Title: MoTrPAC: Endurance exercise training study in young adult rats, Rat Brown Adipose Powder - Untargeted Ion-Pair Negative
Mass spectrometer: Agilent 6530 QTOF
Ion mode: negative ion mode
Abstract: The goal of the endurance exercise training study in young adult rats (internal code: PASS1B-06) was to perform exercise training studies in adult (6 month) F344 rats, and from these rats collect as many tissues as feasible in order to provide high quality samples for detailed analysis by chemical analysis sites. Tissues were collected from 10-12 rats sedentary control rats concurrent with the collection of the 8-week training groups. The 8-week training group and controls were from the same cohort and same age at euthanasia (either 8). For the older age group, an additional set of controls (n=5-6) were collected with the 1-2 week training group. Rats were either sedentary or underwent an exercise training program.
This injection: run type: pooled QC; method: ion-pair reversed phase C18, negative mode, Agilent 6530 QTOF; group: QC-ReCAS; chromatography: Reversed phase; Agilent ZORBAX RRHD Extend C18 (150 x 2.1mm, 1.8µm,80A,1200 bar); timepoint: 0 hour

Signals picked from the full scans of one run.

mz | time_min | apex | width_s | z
648.250 | 15.42 | 5.1e3 | 6 | 1
1163.646 | 15.42 | 4.8e3 | 6 | 1
437.291 | 15.42 | 4.6e3 | 5 | -
733.227 | 15.42 | 3.0e3 | 7 | -
999.641 | 15.42 | 2.9e3 | 4 | -
818.204 | 15.42 | 2.7e3 | 6 | -
62.988 | 15.42 | 2.3e3 | 27 | -
665.341 | 15.43 | 5.8e3 | 6 | 1
566.347 | 15.43 | 4.8e3 | 7 | 1
1178.180 | 15.43 | 4.8e3 | 8 | 1
715.370 | 15.43 | 4.2e3 | 5 | -
662.368 | 15.43 | 4.1e3 | 6 | -
1189.664 | 15.43 | 3.8e3 | 4 | 1
432.154 | 15.43 | 2.7e3 | 6 | -
609.353 | 15.43 | 2.4e3 | 6 | -
567.347 | 15.43 | 2.1e3 | 12 | -
435.129 | 15.45 | 8.1e3 | 7 | 1
1093.202 | 15.45 | 7.3e3 | 8 | 1
417.224 | 15.45 | 7.0e3 | 6 | -
611.426 | 15.45 | 5.5e3 | 5 | -
423.172 | 15.45 | 4.5e3 | 6 | -
614.401 | 15.45 | 3.7e3 | 5 | 1
814.361 | 15.45 | 3.5e3 | 6 | -
856.567 | 15.45 | 3.5e3 | 4 | -
859.544 | 15.45 | 3.1e3 | 4 | 1
805.630 | 15.45 | 2.3e3 | 5 | 1
833.523 | 15.45 | 2.0e3 | 5 | -
696.405 | 15.45 | 2.0e3 | 9 | -
633.352 | 15.45 | 1.9e3 | 5 | -
626.359 | 15.47 | 2.5e3 | 4 | -
502.201 | 15.47 | 1.9e3 | 7 | -
584.515 | 15.47 | 1.9e3 | 6 | -
822.568 | 15.48 | 6.3e3 | 4 | -
497.187 | 15.48 | 3.3e3 | 5 | -
681.372 | 15.48 | 2.9e3 | 8 | 1
688.416 | 15.48 | 2.7e3 | 4 | -
457.400 | 15.48 | 2.2e3 | 5 | -
765.387 | 15.48 | 2.1e3 | 7 | -
413.291 | 15.50 | 7.2e3 | 5 | -
607.493 | 15.50 | 3.5e3 | 5 | -
494.214 | 15.50 | 3.1e3 | 5 | -
439.274 | 15.52 | 6.7e3 | 5 | 1
755.413 | 15.52 | 2.2e3 | 11 | -
741.384 | 15.52 | 2.0e3 | 5 | -
1024.206 | 15.53 | 6.4e3 | 5 | 1
640.349 | 15.53 | 5.7e3 | 5 | 1
483.299 | 15.53 | 5.2e3 | 5 | -
1109.184 | 15.53 | 4.9e3 | 6 | 1
681.323 | 15.53 | 4.2e3 | 5 | -
622.340 | 15.53 | 3.8e3 | 6 | 1
1194.161 | 15.53 | 3.7e3 | 6 | -
592.362 | 15.53 | 2.8e3 | 7 | -
656.314 | 15.53 | 1.8e3 | 5 | -
521.261 | 15.55 | 7.2e3 | 5 | -
606.239 | 15.55 | 5.2e3 | 5 | 1
691.216 | 15.55 | 4.9e3 | 5 | -
743.446 | 15.55 | 3.9e3 | 6 | 1
861.171 | 15.55 | 2.8e3 | 5 | -
602.346 | 15.55 | 2.4e3 | 15 | -
921.511 | 15.55 | 1.9e3 | 16 | 1
725.390 | 15.57 | 4.5e3 | 5 | 1
538.351 | 15.57 | 4.2e3 | 5 | 1
776.193 | 15.57 | 3.6e3 | 6 | -
527.329 | 15.57 | 3.6e3 | 5 | 1
946.148 | 15.57 | 2.5e3 | 6 | -
707.391 | 15.57 | 2.5e3 | 12 | -
313.170 | 15.57 | 2.2e3 | 38 | -
580.117 | 15.57 | 2.1e3 | 36 | -
579.439 | 15.57 | 2.0e3 | 7 | -
825.451 | 15.57 | 1.9e3 | 14 | -
708.396 | 15.57 | 1.9e3 | 16 | 1
1031.126 | 15.57 | 1.8e3 | 5 | -
470.214 | 15.58 | 7.4e3 | 5 | 1
485.144 | 15.58 | 7.2e3 | 5 | 1
798.565 | 15.58 | 3.9e3 | 4 | 1
562.355 | 15.58 | 2.6e3 | 7 | 1
615.378 | 15.58 | 1.9e3 | 5 | -
609.351 | 15.60 | 8.0e3 | 5 | 1
467.239 | 15.60 | 5.1e3 | 5 | 1
737.487 | 15.60 | 3.2e3 | 5 | 1
464.290 | 15.60 | 2.4e3 | 5 | -
467.291 | 15.60 | 2.0e3 | 10 | -
609.277 | 15.62 | 6.6e3 | 5 | 1
466.294 | 15.62 | 4.1e3 | 6 | -
716.239 | 15.62 | 3.7e3 | 5 | -
631.259 | 15.62 | 3.6e3 | 5 | -
606.378 | 15.62 | 3.2e3 | 6 | 1
682.394 | 15.62 | 3.2e3 | 9 | 1
812.584 | 15.62 | 2.8e3 | 3 | 1
801.216 | 15.62 | 2.5e3 | 5 | -
495.139 | 15.62 | 2.5e3 | 33 | -
520.313 | 15.62 | 2.4e3 | 8 | -
694.327 | 15.62 | 2.2e3 | 4 | -
475.245 | 15.62 | 2.2e3 | 4 | -
546.284 | 15.62 | 2.1e3 | 13 | -
558.259 | 15.62 | 2.0e3 | 4 | -
723.374 | 15.63 | 5.2e3 | 9 | 1
741.291 | 15.63 | 4.4e3 | 6 | 1
390.312 | 15.63 | 3.0e3 | 50 | -
699.385 | 15.63 | 2.8e3 | 5 | 1
